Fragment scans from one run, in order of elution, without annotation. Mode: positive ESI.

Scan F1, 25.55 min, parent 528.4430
100.071 151
118.087 72
154.091 76
262.177 75
272.159 296
273.144 318
290.168 215
383.332 189
384.316 880
385.314 241
401.341 106
483.376 92
493.364 242
500.404 308
501.397 92
510.393 999
511.392 647
512.385 158

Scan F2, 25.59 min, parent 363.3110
105.029 672
107.081 744
108.066 744
130.083 980
261.029 508
269.308 763
273.106 817
273.244 999
287.262 908
292.798 381
317.110 926
321.192 563
329.309 635
336.911 436
345.173 635
347.188 581
361.136 436
361.247 908

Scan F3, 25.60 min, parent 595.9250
126.100 278
265.160 312
283.182 528
301.148 576
301.261 567
315.250 331
317.138 360
319.231 312
331.181 283
333.190 312
338.252 379
383.201 336
410.398 274
562.419 317
576.402 451
591.357 475
593.421 999
594.416 528

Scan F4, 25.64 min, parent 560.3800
103.040 408
131.075 101
285.167 260
291.225 353
292.232 133
335.254 184
353.194 83
371.203 68
417.210 999
418.213 224
423.311 186
424.305 69
510.385 97
511.378 98
528.403 162
543.348 599
544.353 67
560.374 945

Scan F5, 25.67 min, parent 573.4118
133.082 113
154.084 178
273.133 123
297.238 130
301.268 152
327.207 114
353.209 167
363.305 129
384.321 172
397.243 123
500.406 126
510.389 557
511.388 481
512.382 139
528.398 999
529.401 227
571.461 123
573.406 118

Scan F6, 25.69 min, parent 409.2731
121.124 125
122.058 999
123.084 244
124.074 309
150.053 612
152.074 131
159.116 144
223.081 290
251.043 165
282.273 150
291.182 225
300.200 194
347.188 169
350.253 140
355.243 190
364.265 140
365.215 128
407.266 368

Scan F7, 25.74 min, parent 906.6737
107.086 599
116.073 470
270.030 470
299.110 494
311.186 470
350.239 482
359.021 540
389.115 494
398.167 694
413.342 470
423.302 999
431.074 811
436.254 552
473.349 529
501.340 540
561.065 588
597.295 611
601.427 482

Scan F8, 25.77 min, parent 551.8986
133.086 25
265.162 16
292.227 15
301.272 31
327.195 11
343.128 25
353.217 21
371.225 13
377.218 16
407.344 11
465.235 12
504.314 11
518.300 15
532.355 17
533.372 13
549.382 38
550.073 13
550.382 999

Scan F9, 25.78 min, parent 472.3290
103.036 523
105.067 182
107.099 165
121.070 151
264.144 106
265.135 141
291.227 204
303.220 139
319.214 114
329.155 999
335.279 123
351.133 178
352.151 172
357.143 118
428.314 159
437.306 184
454.347 123
470.278 141

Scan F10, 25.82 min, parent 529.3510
100.068 251
133.085 541
272.157 171
273.142 660
283.214 214
291.148 177
314.290 201
319.208 189
384.308 549
385.316 360
401.343 177
482.384 177
493.350 187
500.408 333
501.391 189
510.393 382
511.380 999
527.319 313

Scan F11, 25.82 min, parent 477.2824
91.052 17
95.079 33
121.100 20
309.272 29
319.224 24
321.225 19
325.232 37
326.237 19
341.196 23
342.069 18
343.177 27
379.313 44
443.278 19
445.271 21
461.283 19
464.825 18
475.316 32
477.283 999

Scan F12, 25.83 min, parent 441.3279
116.068 235
123.087 189
136.039 239
149.127 235
266.106 212
268.169 193
277.223 198
301.155 239
324.091 189
339.035 226
357.142 999
400.191 221
405.256 216
425.406 253
425.724 212
439.276 235
439.447 414
441.325 649

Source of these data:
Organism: Bacteria (unidentified marine isolate)
MS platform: micrOTOF-Q II
Study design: Marine bacteria isolates were grown in A1 liquid medium and extracted with ethyl acetate for molecular networking. Isolates are annotated with insecticidal and cytotoxic activity and origin.
Sample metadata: extract: ethyl acetate; medium: A1 liquid medium; insecticidal activity class: C; method: C18 reverse phase, ESI positive, micrOTOF-Q II; material: bacterial culture extract
Data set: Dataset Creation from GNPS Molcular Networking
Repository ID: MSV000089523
